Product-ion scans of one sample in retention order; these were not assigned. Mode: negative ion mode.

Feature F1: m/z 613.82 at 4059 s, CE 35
567.11 100
595.05 69
574.57 43
410.41 43
554.09 38
568.31 35
426.25 31
569.39 29
358.27 21
611.78 18
416.33 17
498.62 17
402.01 16
484.00 15
246.92 14
319.98 14
586.22 12
239.59 12
396.42 12
552.45 12
398.19 12
478.46 12
427.35 11
570.11 11
398.96 10
596.02 8
577.09 7
445.24 7
397.44 7
575.32 6
545.23 6
337.68 5
564.43 5

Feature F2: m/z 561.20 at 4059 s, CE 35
543.08 100
515.45 73
551.82 29
525.02 25
539.22 20
446.49 17
243.93 14
345.27 14
509.04 14
486.99 12
492.95 10
443.01 10
313.31 9
503.53 8
241.38 8
418.19 8
447.40 7
222.94 7
514.83 7
471.36 6
517.63 6
173.00 5
527.28 5
395.38 5
332.87 5

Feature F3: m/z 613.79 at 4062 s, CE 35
595.52 100
605.31 93
557.27 88
568.13 82
550.25 71
592.39 56
545.26 54
596.86 43
524.23 43
513.20 39
255.32 33
508.10 31
469.02 30
603.46 28
452.17 26
554.10 26
347.01 24
525.20 22
576.76 17
567.30 16
460.88 15
327.00 15
411.51 15
444.15 13
562.78 11
339.38 10

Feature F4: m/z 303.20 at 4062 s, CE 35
285.21 100
287.37 3

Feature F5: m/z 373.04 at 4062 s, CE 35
357.07 100
355.24 36
354.25 9
327.14 7
337.30 5
313.22 3
311.24 2
329.09 2

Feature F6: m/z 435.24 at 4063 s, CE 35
388.98 100
399.33 80
416.99 67
353.36 63
335.31 41
312.26 40
418.26 40
347.62 34
391.06 32
392.16 32
360.85 30
366.98 24
413.85 23
181.90 19
371.26 19
421.37 17
286.78 17
147.27 16
417.62 15
284.83 14
339.41 13
194.82 12
419.32 12
381.45 12
396.24 11
305.13 9
293.31 9
397.30 7
245.33 7
407.25 7
376.97 6
265.30 5

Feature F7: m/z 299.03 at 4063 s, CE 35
283.05 100
281.31 31
255.13 11
280.59 8
237.13 7
263.20 6
271.32 6
253.11 6
184.11 2
257.06 2
267.14 2
251.06 2

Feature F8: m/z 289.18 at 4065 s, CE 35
271.25 100

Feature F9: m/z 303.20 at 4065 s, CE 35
285.29 100
287.16 6
259.12 3

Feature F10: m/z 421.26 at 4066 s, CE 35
357.22 100
366.85 38
325.18 31
337.52 28
385.30 27
402.97 25
403.60 21
339.39 17
353.96 14
259.07 11
327.29 10
302.34 10
323.55 10
359.30 9
365.06 9
352.87 8
255.35 8
285.07 8
343.33 8
300.29 7
278.15 7
243.24 6
271.22 6
372.67 5
384.45 5
377.77 5
279.23 5
331.05 4
333.24 4
404.32 4
386.35 3
123.02 3
376.67 2

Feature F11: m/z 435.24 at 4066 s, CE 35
417.04 100
389.07 38
204.39 37
371.24 36
415.30 33
353.30 31
287.15 27
418.08 24
400.11 23
339.59 19
399.20 19
379.22 16
387.40 13
391.23 12
323.32 12
348.22 10
283.52 10
367.82 10
366.93 9
284.88 9
311.43 8
359.47 7
349.19 7
407.17 7
281.53 7
408.31 6
319.12 6
421.31 6
267.12 6
337.53 6
305.09 5
397.33 5
249.26 5
391.90 4
315.17 3
213.22 3

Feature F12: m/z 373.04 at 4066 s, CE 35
357.15 100
355.36 31
354.26 18
327.22 9
336.86 4
337.47 4
315.34 4

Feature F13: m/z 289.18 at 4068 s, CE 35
271.18 100

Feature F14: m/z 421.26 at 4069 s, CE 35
375.13 100
403.15 66
357.47 52
338.91 27
377.18 21
386.27 18
325.32 18
339.57 17
403.94 15
137.06 14
325.97 13
376.04 11
284.97 10
257.33 10
327.29 10
248.89 9
261.98 8
315.18 7
347.18 7
366.87 7
360.90 6
154.91 6
351.36 5
238.30 5
309.32 4
273.24 3

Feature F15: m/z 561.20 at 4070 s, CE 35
515.15 100
543.13 61
514.41 40
542.39 25
496.92 24
446.42 19
517.22 15
516.25 14
371.61 14
513.22 13
418.48 13
415.44 12
551.48 11
501.58 9
260.83 9
309.50 8
503.86 8
269.16 8
465.20 8
431.34 8
383.09 7
541.09 7
245.00 7
242.91 5
471.16 5
524.81 4
216.92 4
419.75 4
469.02 4
518.58 4
543.96 3
185.04 3

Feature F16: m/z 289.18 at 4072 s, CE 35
271.23 100
273.14 2

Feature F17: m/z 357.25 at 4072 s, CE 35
339.32 100
341.15 25
313.34 9
323.42 7
311.05 5
342.11 3
285.39 3
186.09 3
228.82 2
271.29 2
334.91 2
315.01 2
255.41 2
314.08 2
312.03 2

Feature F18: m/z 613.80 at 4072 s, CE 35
567.89 100
595.40 59
596.33 55
545.15 37
597.23 28
452.04 27
577.19 21
539.63 15
521.28 11
551.20 10
343.29 10
467.13 9
532.84 9
550.51 9
502.30 8
553.61 8
581.96 7
569.36 6
541.76 6
578.32 5
570.15 5
264.09 4
568.52 4
540.25 4
515.80 4
207.16 3

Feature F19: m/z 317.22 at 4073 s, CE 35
299.35 100
270.91 9
118.09 8
265.30 6
221.18 2
272.87 2

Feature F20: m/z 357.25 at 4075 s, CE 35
339.25 100
341.25 18
295.25 7
310.99 7
340.39 6
313.38 5
323.26 4
338.62 4
243.21 3
203.13 2
271.10 2
342.11 2
200.97 2
337.44 2
199.25 2
321.13 2

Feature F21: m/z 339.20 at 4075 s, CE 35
321.29 100
183.05 13
323.44 10
295.18 6
297.53 4
293.16 4
303.09 4
322.12 3
239.33 3
244.05 3
245.11 2
325.05 2
296.05 2
166.69 2

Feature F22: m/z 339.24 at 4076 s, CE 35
321.25 100
183.01 27
323.39 9
295.07 9
303.08 8
281.24 6
303.72 4
313.60 4
291.28 3
275.58 3
309.49 2
311.51 2
292.10 2

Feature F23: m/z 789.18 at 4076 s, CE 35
771.20 100
743.67 73
766.65 70
387.05 39
573.85 30
458.37 26
654.21 23
730.41 21
380.11 21
518.97 16
724.79 16
616.37 14
456.33 8

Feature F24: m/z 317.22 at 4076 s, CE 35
299.24 100
301.36 3
159.14 3
272.95 2

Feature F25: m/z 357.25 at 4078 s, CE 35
339.31 100
341.53 16
323.40 9
340.84 9
311.05 4
285.41 3
271.25 3
243.31 3
273.29 3
255.17 3
284.26 2
313.44 2

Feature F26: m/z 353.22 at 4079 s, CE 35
335.30 100
337.20 16
309.17 11
259.41 7
336.30 6
325.24 4
311.29 4
306.86 3
317.20 3
273.24 3
237.32 3
338.48 3
291.32 2
318.07 2
257.32 2
323.14 2

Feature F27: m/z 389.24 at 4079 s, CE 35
371.51 100
370.85 52
343.52 51
275.27 25
303.28 21
329.11 17
342.68 15
345.11 15
247.14 10
357.54 10
373.05 9
261.40 9
219.32 8
315.44 8
243.21 8
353.10 8
347.12 8
313.22 7
292.91 7
335.32 7
317.55 7
331.06 6
327.15 6
185.04 6
171.10 5
295.43 5
351.23 5
229.40 4
306.89 4
361.69 4
355.31 4
231.16 4
212.12 3
310.94 3
233.15 3
276.80 3

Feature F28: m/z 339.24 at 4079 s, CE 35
321.29 100
182.98 16
323.28 7
295.05 6
322.11 6
169.95 4
198.12 2
303.28 2

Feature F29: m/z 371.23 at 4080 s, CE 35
353.28 100
335.22 13
325.11 8
277.28 6
327.16 6
213.20 5
233.32 5
311.46 4
354.04 4
355.46 4
337.25 3
255.12 3
153.13 3
308.93 3
299.21 3
259.26 3
301.26 3
281.20 2
187.18 2
215.06 2
343.41 2
243.44 2
326.14 2
201.25 2

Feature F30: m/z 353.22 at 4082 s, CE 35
335.22 100
337.37 17
309.17 9
259.33 7
257.39 6
312.32 5
317.46 4
255.19 4
295.25 3
311.37 3
307.13 3
268.96 3
283.28 2

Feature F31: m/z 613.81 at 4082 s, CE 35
545.57 100
567.03 87
595.19 66
567.82 37
596.15 34
540.08 31
586.34 30
507.17 29
520.98 25
499.19 24
578.21 22
354.98 21
569.98 20
604.09 17
587.98 17
395.51 16
598.52 16
420.74 15
398.44 14
569.22 12
590.19 12
557.33 11
247.98 11
556.70 10
412.09 9
344.72 8
416.53 7
577.05 6
614.16 5
493.27 5
485.34 5
597.23 4

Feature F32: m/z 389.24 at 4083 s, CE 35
371.41 100
342.98 37
345.20 36
353.16 30
373.04 27
370.70 27
315.40 18
355.21 17
287.32 17
289.29 17
157.05 15
374.19 13
335.28 13
354.34 12
327.42 11
343.95 11
316.98 10
326.32 10
217.13 9
372.16 9
299.18 9
261.56 9
359.08 7
303.35 7
209.41 7
300.97 7
227.38 6
305.18 6
360.70 5
357.39 5
293.34 5
325.64 5
275.40 4
134.97 4
330.29 4
143.16 4

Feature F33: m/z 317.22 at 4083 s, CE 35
299.23 100
273.18 6
271.02 2
301.39 2

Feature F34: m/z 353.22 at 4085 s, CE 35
335.24 100
337.23 14
309.20 8
259.31 8
317.22 6
257.07 5
291.36 3
311.44 3
268.17 3
336.00 3
265.04 3
241.12 3
271.48 3
307.23 2
277.31 2
197.43 2
306.63 2
318.35 2

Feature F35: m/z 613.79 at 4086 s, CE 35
596.21 100
595.06 90
566.97 44
578.65 39
576.53 35
555.56 34
469.54 29
568.22 28
453.96 25
488.94 22
493.36 21
578.01 18
431.56 15
502.37 13
435.31 12
544.85 11
414.70 9
540.73 9
429.89 8
525.54 7
479.82 7
333.67 4

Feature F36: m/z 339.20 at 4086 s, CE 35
321.27 100
183.06 28
303.29 12
320.52 11
323.48 7
295.29 6
184.06 5
197.96 4
224.80 3
211.20 3
223.32 3
339.11 2
213.31 2
271.26 2
267.23 2

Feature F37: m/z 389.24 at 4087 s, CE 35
371.16 100
343.10 49
303.31 22
373.24 21
301.34 21
353.34 19
293.06 19
357.55 15
372.12 11
346.58 9
326.32 8
359.16 8
315.78 8
275.17 7
345.28 7
289.08 6
243.43 6
172.93 6
317.31 6
215.27 5
344.14 5
327.27 5
225.22 5
244.90 5
187.13 5
309.26 5
351.43 4
151.10 4
213.22 4
229.27 4
174.92 4
205.16 3
271.13 3
200.93 3
202.89 3
319.16 3

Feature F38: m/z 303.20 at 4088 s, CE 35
285.21 100
287.24 4

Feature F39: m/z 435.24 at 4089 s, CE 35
416.47 100
417.31 66
400.37 53
353.47 39
338.82 30
389.29 28
419.14 28
245.15 27
360.88 21
392.08 21
408.32 17
418.39 15
250.10 13
415.63 12
363.15 12
313.48 12
347.50 12
305.08 11
287.04 10
343.49 10
363.93 10
240.96 8
237.24 7
367.04 7
335.33 7
391.08 6
399.48 6
351.83 5
395.29 5
315.28 4
339.46 4

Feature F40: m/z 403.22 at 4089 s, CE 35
385.22 100
386.15 65
367.32 61
339.41 50
357.08 43
317.38 30
247.14 25
359.15 22
373.01 16
345.36 13
261.37 11
225.00 11
291.31 11
315.60 10
384.26 10
365.15 10
255.26 9
376.73 8
257.41 5
329.27 4
201.51 4
275.09 4
330.87 4
183.13 4
369.05 3
273.78 3
367.96 3
343.43 3
289.17 3
160.74 2
263.24 2
196.95 2

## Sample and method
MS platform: LTQ-FT (Thermo Fisher Scientific)
Run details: a blank or control run
Data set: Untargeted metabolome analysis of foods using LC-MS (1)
